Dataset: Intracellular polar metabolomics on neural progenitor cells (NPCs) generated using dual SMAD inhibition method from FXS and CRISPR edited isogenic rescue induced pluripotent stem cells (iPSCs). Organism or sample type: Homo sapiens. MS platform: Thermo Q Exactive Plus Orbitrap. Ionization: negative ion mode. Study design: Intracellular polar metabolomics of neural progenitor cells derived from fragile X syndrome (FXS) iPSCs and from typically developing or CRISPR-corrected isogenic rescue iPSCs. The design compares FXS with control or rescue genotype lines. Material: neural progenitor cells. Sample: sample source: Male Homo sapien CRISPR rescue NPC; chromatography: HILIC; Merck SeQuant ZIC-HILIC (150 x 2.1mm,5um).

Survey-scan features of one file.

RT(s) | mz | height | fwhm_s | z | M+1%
109 | 485.283 | 7.0e6 | 8 | 1 | 31
109 | 339.200 | 4.1e6 | 9 | 1 | 20
109 | 885.551 | 1.9e6 | 9 | 1 | 45
109 | 786.530 | 1.3e6 | 9 | 1 | 47
109 | 473.283 | 1.1e6 | 7 | 1 | 33
109 | 788.546 | 9.6e5 | 10 | 1 | 38
110 | 311.169 | 1.3e7 | 7 | 1 | 18
110 | 325.184 | 9.9e6 | 9 | 1 | 20
110 | 297.153 | 4.6e6 | 8 | 1 | 18
110 | 265.148 | 2.5e6 | 7 | 1 | 17
112 | 283.264 | 5.2e7 | 8 | 1 | 20
112 | 161.045 | 7.3e6 | 26 | - | -
112 | 133.051 | 1.9e6 | 7 | 1 | 13
112 | 281.249 | 3.4e6 | 10 | 1 | 20
112 | 429.374 | 1.3e6 | 9 | 1 | 29
113 | 255.233 | 8.4e7 | 10 | 1 | 17
113 | 145.051 | 4.9e6 | 6 | 1 | 9
113 | 109.039 | 4.6e6 | 7 | 1 | 6
113 | 91.029 | 3.0e6 | 6 | - | -
113 | 118.040 | 2.4e6 | 6 | - | -
113 | 120.055 | 2.4e6 | 6 | - | -
113 | 134.035 | 2.3e6 | 6 | - | -
113 | 82.028 | 2.3e6 | 7 | - | -
113 | 157.051 | 2.2e6 | 6 | - | -
113 | 92.024 | 2.2e6 | 6 | - | -
113 | 148.051 | 2.1e6 | 6 | - | -
113 | 130.040 | 2.0e6 | 6 | - | -
113 | 171.067 | 2.0e6 | 6 | - | -
113 | 131.035 | 1.8e6 | 4 | - | -
113 | 105.045 | 1.8e6 | 6 | - | -
113 | 159.067 | 1.7e6 | 6 | - | -
113 | 163.062 | 1.6e6 | 6 | - | -
113 | 136.050 | 1.6e6 | 7 | - | -
113 | 122.035 | 1.5e6 | 6 | - | -
113 | 186.077 | 1.5e6 | 7 | - | -
113 | 150.066 | 1.5e6 | 6 | - | -
113 | 107.043 | 1.5e6 | 6 | - | -
113 | 123.055 | 1.4e6 | 28 | - | -
113 | 107.024 | 1.4e6 | 7 | - | -
113 | 121.040 | 1.3e6 | 219 | - | -
113 | 82.040 | 1.3e6 | 6 | - | -
113 | 124.050 | 1.1e6 | 7 | - | -
113 | 175.062 | 1.0e6 | 6 | - | -
113 | 99.019 | 1.0e6 | 6 | - | -
113 | 198.078 | 1.0e6 | 6 | - | -
113 | 162.066 | 9.9e5 | 7 | - | -
113 | 144.056 | 9.5e5 | 6 | - | -
113 | 108.019 | 9.5e5 | 4 | - | -
114 | 269.212 | 1.0e6 | 8 | 1 | 13
116 | 227.201 | 6.7e6 | 10 | 1 | 15
117 | 374.245 | 1.8e6 | 9 | 1 | 25
118 | 818.557 | 1.4e6 | 16 | 1 | 51
118 | 792.541 | 1.3e6 | 14 | 1 | 42
119 | 820.572 | 1.7e6 | 18 | - | -
119 | 199.170 | 1.6e6 | 10 | 1 | 12
121 | 133.051 | 1.0e6 | 6 | - | -
122 | 125.023 | 2.3e6 | 73 | - | -
122 | 530.326 | 1.3e6 | 11 | 1 | 31
123 | 528.310 | 1.2e6 | 10 | 1 | 30
125 | 500.279 | 3.3e6 | 9 | 1 | 26
126 | 161.045 | 8.1e6 | 16 | - | -
126 | 157.122 | 2.0e6 | 11 | 1 | 10
126 | 478.294 | 9.4e5 | 10 | 1 | 25
129 | 133.051 | 1.3e6 | 10 | - | -
131 | 143.107 | 2.2e6 | 10 | 1 | 9
136 | 161.045 | 7.5e6 | 13 | - | -
138 | 133.051 | 1.6e6 | 7 | - | -
139 | 134.046 | 5.2e7 | 24 | - | -
139 | 83.024 | 6.1e6 | 9 | 1 | 3
139 | 82.028 | 1.9e6 | 10 | - | -
139 | 75.007 | 1.6e6 | 58 | - | -
139 | 82.040 | 1.3e6 | 9 | - | -
139 | 81.044 | 1.1e6 | 64 | - | -
139 | 99.019 | 1.0e6 | 9 | - | -
143 | 133.051 | 1.4e6 | 6 | - | -
145 | 162.893 | 7.6e6 | 4 | - | -
145 | 129.055 | 2.8e6 | 9 | 1 | 7
148 | 125.023 | 2.2e6 | 10 | - | -
149 | 116.906 | 3.7e7 | 13 | 1 | 1
149 | 120.900 | 1.3e7 | 13 | 1 | 1
149 | 160.896 | 1.1e7 | 11 | 1 | 2
149 | 164.890 | 4.0e6 | 11 | - | -
149 | 224.894 | 9.8e5 | 11 | - | -
150 | 172.990 | 1.0e6 | 11 | - | -
152 | 135.044 | 4.9e6 | 23 | - | -
153 | 106.040 | 2.1e7 | 10 | - | -
153 | 91.029 | 2.5e6 | 9 | - | -
153 | 148.051 | 2.0e6 | 26 | - | -
153 | 134.035 | 1.8e6 | 26 | - | -
153 | 75.007 | 1.7e6 | 44 | - | -
153 | 123.055 | 1.4e6 | 48 | - | -
153 | 124.050 | 1.1e6 | 26 | - | -
153 | 129.031 | 9.3e5 | 9 | - | -
158 | 133.051 | 1.3e6 | 11 | - | -
159 | 161.045 | 8.9e6 | 14 | - | -
159 | 124.039 | 2.0e6 | 144 | - | -
160 | 125.023 | 2.9e6 | 123 | - | -
163 | 134.046 | 5.0e7 | 107 | - | -
165 | 106.040 | 1.4e7 | 24 | - | -
165 | 161.045 | 7.8e6 | 6 | - | -
165 | 91.029 | 1.8e6 | 13 | 1 | 5
165 | 454.318 | 1.8e6 | 21 | 1 | 27
169 | 133.051 | 1.2e6 | 7 | - | -
170 | 161.045 | 8.2e6 | 31 | - | -
173 | 94.979 | 9.0e6 | 34 | - | -
180 | 190.054 | 1.2e6 | 30 | 1 | 23
182 | 83.024 | 4.4e6 | 26 | 1 | 4
182 | 91.029 | 1.7e6 | 10 | 1 | 6
182 | 134.035 | 1.2e6 | 14 | - | -
183 | 107.035 | 8.7e6 | 41 | - | -
183 | 133.051 | 1.3e6 | 16 | - | -
186 | 76.969 | 2.7e6 | 48 | - | -
187 | 121.028 | 1.9e6 | 19 | 1 | 8
187 | 129.031 | 9.2e5 | 31 | - | -
189 | 82.945 | 6.5e6 | 6 | - | -
190 | 353.049 | 2.1e6 | 13 | 1 | 21
192 | 84.942 | 6.1e6 | 13 | - | -
192 | 91.029 | 1.5e6 | 10 | - | -
192 | 133.051 | 1.2e6 | 6 | - | -
192 | 86.939 | 1.1e6 | 13 | - | -
193 | 126.935 | 2.5e7 | 11 | 1 | 2
193 | 130.929 | 2.9e6 | 10 | - | -
195 | 75.007 | 1.3e6 | 6 | - | -
196 | 91.029 | 1.3e6 | 4 | - | -
203 | 118.040 | 1.8e6 | 26 | - | -
203 | 133.051 | 1.4e6 | 9 | - | -
205 | 113.023 | 1.4e6 | 46 | 1 | 5
205 | 75.007 | 1.4e6 | 13 | - | -
212 | 133.051 | 1.5e6 | 14 | - | -
216 | 75.007 | 1.3e6 | 16 | - | -
220 | 94.979 | 9.6e6 | 43 | - | -
222 | 168.066 | 1.8e6 | 9 | 1 | 9
223 | 83.024 | 3.5e6 | 20 | - | -
223 | 133.051 | 1.4e6 | 7 | - | -
232 | 161.045 | 7.8e6 | 37 | - | -
233 | 106.040 | 2.1e7 | 7 | 1 | 6
233 | 107.035 | 1.2e7 | 46 | 1 | 5
233 | 132.056 | 5.4e6 | 46 | 1 | 9
233 | 109.039 | 3.6e6 | 50 | - | -
233 | 118.040 | 2.5e6 | 11 | 1 | 7
233 | 120.056 | 2.5e6 | 7 | 1 | 6
233 | 91.029 | 2.4e6 | 56 | - | -
233 | 121.051 | 2.3e6 | 29 | 1 | 5
233 | 130.040 | 2.3e6 | 7 | - | -
233 | 171.067 | 2.2e6 | 9 | 1 | 8
233 | 157.051 | 2.2e6 | 9 | 1 | 7
233 | 133.051 | 2.0e6 | 9 | - | -
233 | 134.035 | 1.9e6 | 14 | - | -
233 | 105.045 | 1.7e6 | 10 | - | -
233 | 148.051 | 1.6e6 | 50 | 1 | 9
233 | 90.008 | 1.4e6 | 16 | - | -
233 | 159.067 | 1.4e6 | 46 | 1 | 9
233 | 147.067 | 1.3e6 | 17 | - | -
233 | 175.062 | 1.1e6 | 9 | - | -
233 | 144.056 | 1.1e6 | 6 | - | -
233 | 213.089 | 9.5e5 | 6 | - | -
236 | 94.979 | 1.0e7 | 17 | - | -
237 | 161.045 | 7.6e6 | 7 | - | -
237 | 83.024 | 3.9e6 | 10 | - | -
243 | 172.957 | 5.2e6 | 106 | - | -
245 | 154.946 | 2.3e6 | 100 | - | -
250 | 133.051 | 1.3e6 | 14 | - | -
252 | 232.924 | 1.1e6 | 76 | - | -
253 | 92.974 | 2.1e6 | 6 | - | -
255 | 94.979 | 1.2e7 | 16 | - | -
255 | 83.024 | 4.0e6 | 29 | 1 | 4
255 | 121.051 | 1.5e6 | 10 | 1 | 6
255 | 75.007 | 1.5e6 | 48 | - | -
255 | 87.007 | 1.3e6 | 70 | - | -
257 | 106.980 | 1.0e6 | 160 | - | -
259 | 110.974 | 1.1e6 | 13 | - | -
263 | 106.040 | 1.5e7 | 31 | - | -
263 | 133.051 | 1.5e6 | 10 | - | -
263 | 105.045 | 1.3e6 | 27 | - | -
266 | 161.045 | 9.3e6 | 30 | - | -
266 | 219.106 | 6.4e6 | 24 | 1 | 9
266 | 113.023 | 1.5e6 | 17 | - | -
267 | 437.214 | 4.5e6 | 17 | 1 | 19
270 | 146.081 | 1.1e6 | 23 | - | -
272 | 218.103 | 6.5e7 | 24 | - | -
272 | 88.039 | 1.7e6 | 24 | - | -
273 | 76.969 | 3.5e6 | 86 | - | -
275 | 94.979 | 1.2e7 | 16 | - | -
276 | 134.046 | 4.0e7 | 63 | - | -
276 | 392.069 | 1.2e6 | 30 | 1 | 16
276 | 82.953 | 1.1e6 | 13 | - | -
279 | 75.007 | 1.5e6 | 10 | - | -
280 | 109.039 | 3.3e6 | 17 | - | -
280 | 91.029 | 1.7e6 | 14 | - | -
280 | 133.051 | 1.3e6 | 7 | - | -
280 | 123.055 | 1.0e6 | 66 | - | -
282 | 130.050 | 9.6e5 | 14 | - | -
284 | 91.029 | 1.5e6 | 4 | - | -
289 | 75.007 | 1.4e6 | 13 | - | -
290 | 164.071 | 6.1e6 | 13 | 1 | 10
296 | 106.040 | 1.6e7 | 10 | 1 | 5
296 | 107.035 | 8.7e6 | 13 | - | -
296 | 125.023 | 2.9e6 | 37 | - | -
296 | 91.029 | 2.0e6 | 10 | - | -
296 | 148.051 | 1.5e6 | 19 | - | -
296 | 133.051 | 1.5e6 | 9 | - | -
296 | 134.035 | 1.5e6 | 19 | - | -
296 | 105.045 | 1.4e6 | 20 | - | -
297 | 94.979 | 1.6e7 | 11 | - | -
299 | 89.023 | 7.1e6 | 7 | - | -
299 | 113.023 | 1.5e6 | 26 | - | -
300 | 83.024 | 3.6e6 | 14 | - | -
303 | 154.946 | 3.6e6 | 24 | - | -
303 | 75.007 | 1.5e6 | 7 | - | -
303 | 232.924 | 1.9e6 | 28 | - | -
304 | 172.957 | 8.9e6 | 31 | - | -
304 | 160.061 | 3.1e6 | 16 | 1 | 7
306 | 133.051 | 1.1e6 | 9 | - | -
306 | 173.957 | 9.6e5 | 29 | - | -
307 | 76.969 | 5.1e6 | 53 | - | -
307 | 95.979 | 9.7e5 | 88 | - | -
309 | 89.023 | 4.4e7 | 9 | 1 | 3
309 | 94.979 | 1.7e7 | 17 | - | -
309 | 161.045 | 1.1e7 | 54 | - | -
309 | 124.039 | 3.1e6 | 70 | - | -
312 | 133.051 | 9.4e5 | 6 | - | -
313 | 89.023 | 4.2e7 | 10 | - | -
316 | 113.023 | 1.5e6 | 7 | - | -
317 | 125.023 | 2.7e6 | 10 | - | -
317 | 146.965 | 1.3e6 | 9 | - | -
320 | 130.086 | 5.3e6 | 16 | 1 | 7
322 | 107.035 | 4.9e6 | 4 | - | -
322 | 83.024 | 1.6e6 | 7 | - | -
323 | 125.023 | 2.7e6 | 11 | - | -
323 | 113.023 | 1.6e6 | 13 | 1 | 7
323 | 101.023 | 1.4e6 | 20 | - | -
326 | 107.035 | 5.4e6 | 8 | - | -
326 | 109.039 | 2.1e6 | 21 | - | -
326 | 95.979 | 9.2e5 | 7 | - | -
330 | 122.975 | 1.2e6 | 8 | - | -
330 | 79.955 | 9.4e5 | 10 | - | -
332 | 94.979 | 1.9e7 | 17 | - | -
332 | 237.081 | 1.8e6 | 20 | - | -
332 | 455.182 | 1.3e6 | 14 | - | -
333 | 129.037 | 1.4e6 | 7 | - | -
334 | 124.039 | 2.1e6 | 10 | - | -
335 | 237.091 | 2.5e8 | 18 | 1 | 8
335 | 475.190 | 1.8e7 | 14 | 1 | 17
336 | 259.073 | 1.0e6 | 21 | 1 | 12
337 | 128.034 | 2.4e7 | 21 | 1 | 6
337 | 161.045 | 9.5e6 | 4 | - | -
337 | 79.955 | 1.0e6 | 13 | - | -
339 | 130.086 | 5.0e6 | 17 | - | -
339 | 107.035 | 3.2e6 | 6 | - | -
339 | 75.007 | 1.2e6 | 7 | - | -
339 | 95.979 | 1.1e6 | 10 | - | -
340 | 94.979 | 2.3e7 | 14 | - | -
340 | 91.029 | 1.0e6 | 7 | - | -
341 | 161.045 | 9.2e6 | 8 | - | -
341 | 83.024 | 2.1e6 | 7 | - | -
343 | 106.040 | 8.1e6 | 7 | - | -
347 | 107.035 | 8.5e6 | 14 | - | -
347 | 145.051 | 3.6e6 | 11 | - | -
347 | 109.039 | 3.5e6 | 14 | - | -
347 | 83.024 | 3.3e6 | 6 | - | -
347 | 91.029 | 2.0e6 | 6 | - | -
347 | 497.173 | 1.6e6 | 32 | 1 | 18
347 | 134.035 | 1.6e6 | 23 | - | -
347 | 82.028 | 1.5e6 | 27 | - | -
347 | 148.051 | 1.5e6 | 10 | - | -
347 | 157.051 | 1.4e6 | 24 | - | -
347 | 122.035 | 1.4e6 | 6 | - | -
347 | 92.024 | 1.3e6 | 34 | - | -
347 | 133.051 | 1.2e6 | 21 | - | -
347 | 82.040 | 9.9e5 | 11 | - | -
347 | 105.044 | 9.8e5 | 10 | - | -
347 | 150.066 | 9.2e5 | 30 | - | -
349 | 411.057 | 5.2e6 | 11 | 1 | 16
351 | 125.023 | 3.0e6 | 17 | - | -
351 | 124.039 | 2.7e6 | 100 | - | -
351 | 122.975 | 2.0e6 | 44 | - | -
351 | 101.023 | 1.6e6 | 57 | - | -
351 | 75.007 | 1.3e6 | 64 | - | -
351 | 133.050 | 9.6e5 | 4 | - | -
352 | 489.034 | 1.7e6 | 9 | 1 | 22
353 | 94.979 | 2.4e7 | 7 | - | -
353 | 76.969 | 6.4e6 | 36 | - | -
353 | 113.023 | 1.6e6 | 26 | 1 | 7
353 | 133.013 | 1.5e6 | 44 | 1 | 4
353 | 95.979 | 1.3e6 | 7 | - | -
353 | 143.034 | 1.1e6 | 408 | - | -
354 | 109.039 | 2.5e6 | 17 | - | -
354 | 91.029 | 1.3e6 | 7 | - | -
354 | 98.023 | 1.0e6 | 24 | 1 | 6
357 | 146.045 | 1.6e7 | 17 | 1 | 6
358 | 154.946 | 3.5e6 | 11 | - | -
358 | 116.034 | 1.7e6 | 16 | 1 | 5
363 | 91.029 | 1.0e6 | 7 | - | -
367 | 154.946 | 5.0e6 | 9 | - | -
373 | 125.023 | 2.6e6 | 7 | - | -
373 | 113.023 | 1.4e6 | 6 | - | -
374 | 76.969 | 6.8e6 | 10 | - | -
374 | 154.946 | 6.1e6 | 7 | - | -
374 | 107.035 | 5.2e6 | 11 | - | -
374 | 91.029 | 1.2e6 | 4 | - | -
377 | 94.979 | 2.4e7 | 9 | - | -
378 | 125.023 | 2.7e6 | 6 | - | -
380 | 161.045 | 8.4e6 | 6 | - | -
380 | 76.969 | 6.6e6 | 7 | - | -
380 | 113.023 | 1.4e6 | 6 | 1 | 6
380 | 95.979 | 1.3e6 | 27 | - | -
384 | 94.979 | 2.4e7 | 10 | - | -
384 | 310.902 | 9.5e5 | 40 | - | -
386 | 133.013 | 1.8e6 | 17 | - | -
387 | 116.070 | 4.4e6 | 14 | 1 | 6
391 | 106.040 | 1.2e7 | 21 | 1 | 6
391 | 161.045 | 9.6e6 | 66 | - | -
391 | 107.035 | 8.1e6 | 23 | - | -
391 | 109.039 | 3.3e6 | 16 | 1 | 6
391 | 145.051 | 3.0e6 | 17 | - | -
391 | 83.024 | 2.7e6 | 10 | - | -
391 | 91.029 | 1.8e6 | 11 | - | -
391 | 82.028 | 1.4e6 | 9 | - | -
391 | 92.024 | 1.4e6 | 16 | - | -
391 | 148.051 | 1.3e6 | 21 | - | -
391 | 133.051 | 1.3e6 | 9 | - | -
391 | 122.035 | 1.2e6 | 13 | - | -
391 | 136.050 | 1.2e6 | 14 | - | -
391 | 163.061 | 1.2e6 | 21 | - | -
391 | 134.035 | 1.1e6 | 21 | - | -
391 | 159.067 | 9.7e5 | 21 | - | -
393 | 125.023 | 2.9e6 | 24 | - | -
393 | 113.023 | 1.6e6 | 14 | - | -
393 | 95.979 | 1.4e6 | 14 | - | -
394 | 154.946 | 6.7e6 | 14 | - | -
394 | 76.969 | 6.6e6 | 10 | - | -
398 | 133.013 | 1.7e6 | 11 | - | -
400 | 132.056 | 3.4e6 | 23 | - | -
400 | 157.051 | 1.2e6 | 21 | - | -
400 | 133.051 | 1.2e6 | 6 | - | -
400 | 130.040 | 1.2e6 | 23 | - | -
402 | 237.124 | 9.7e5 | 87 | - | -
403 | 114.055 | 2.9e7 | 11 | 1 | 6
403 | 76.969 | 7.1e6 | 9 | - | -
404 | 134.046 | 3.8e7 | 115 | - | -
404 | 113.023 | 1.5e6 | 13 | - | -
404 | 133.051 | 9.2e5 | 6 | - | -
406 | 354.032 | 1.0e6 | 13 | - | -
407 | 180.066 | 5.5e6 | 14 | 1 | 9
407 | 192.087 | 1.7e6 | 31 | 1 | 12
407 | 95.979 | 1.3e6 | 11 | - | -
407 | 96.976 | 1.0e6 | 100 | - | -
410 | 76.969 | 7.0e6 | 9 | - | -
413 | 170.996 | 1.2e6 | 26 | - | -
414 | 173.957 | 1.7e6 | 73 | - | -
414 | 135.029 | 1.2e6 | 4 | - | -
417 | 216.098 | 5.5e6 | 19 | 1 | 9
417 | 133.013 | 2.2e6 | 19 | - | -
417 | 292.892 | 1.5e6 | 25 | - | -
417 | 115.002 | 1.3e6 | 94 | - | -
418 | 94.979 | 2.6e7 | 16 | - | -
418 | 172.957 | 1.6e7 | 76 | - | -
418 | 76.969 | 7.3e6 | 10 | - | -
418 | 154.946 | 6.8e6 | 20 | - | -
418 | 95.979 | 1.5e6 | 19 | - | -
418 | 106.980 | 1.1e6 | 84 | - | -
420 | 174.954 | 1.2e6 | 73 | - | -
421 | 145.051 | 2.0e6 | 9 | 1 | 8
421 | 118.040 | 1.1e6 | 17 | - | -
421 | 157.051 | 1.1e6 | 9 | - | -
421 | 133.051 | 1.0e6 | 20 | - | -
421 | 171.067 | 9.3e5 | 19 | - | -
423 | 106.040 | 1.0e7 | 10 | - | -
423 | 109.039 | 2.4e6 | 16 | 1 | 6
423 | 91.029 | 1.3e6 | 9 | - | -
423 | 90.008 | 1.1e6 | 10 | - | -
423 | 134.035 | 1.0e6 | 10 | - | -
423 | 122.035 | 9.9e5 | 9 | - | -
425 | 113.023 | 1.6e6 | 16 | - | -
427 | 125.023 | 2.9e6 | 23 | - | -
427 | 75.007 | 1.2e6 | 14 | - | -
428 | 111.019 | 2.7e6 | 19 | 1 | 4
430 | 135.029 | 2.0e7 | 14 | 1 | 4
430 | 76.969 | 6.3e6 | 24 | - | -
430 | 287.052 | 2.7e6 | 13 | 1 | 10
433 | 95.979 | 1.1e6 | 4 | - | -
433 | 133.051 | 9.3e5 | 13 | - | -
434 | 125.023 | 2.9e6 | 7 | - | -
435 | 215.032 | 2.3e6 | 14 | - | -
438 | 109.039 | 1.8e6 | 14 | 1 | 5
438 | 91.029 | 1.2e6 | 9 | - | -
438 | 133.051 | 1.1e6 | 6 | - | -
440 | 226.996 | 1.4e6 | 17 | 1 | 7
441 | 80.915 | 2.6e6 | 11 | - | -
441 | 78.917 | 2.3e6 | 13 | - | -
441 | 197.807 | 1.2e6 | 13 | - | -
441 | 195.810 | 9.2e5 | 13 | - | -
443 | 132.885 | 1.8e6 | 4 | - | -
443 | 245.043 | 1.1e6 | 13 | 1 | 8
444 | 208.934 | 1.4e7 | 20 | - | -
444 | 210.931 | 5.8e6 | 19 | - | -
444 | 162.841 | 1.5e6 | 24 | - | -
444 | 209.934 | 1.5e6 | 17 | 1 | 13
444 | 164.839 | 1.3e6 | 26 | - | -
445 | 129.892 | 1.2e6 | 6 | - | -
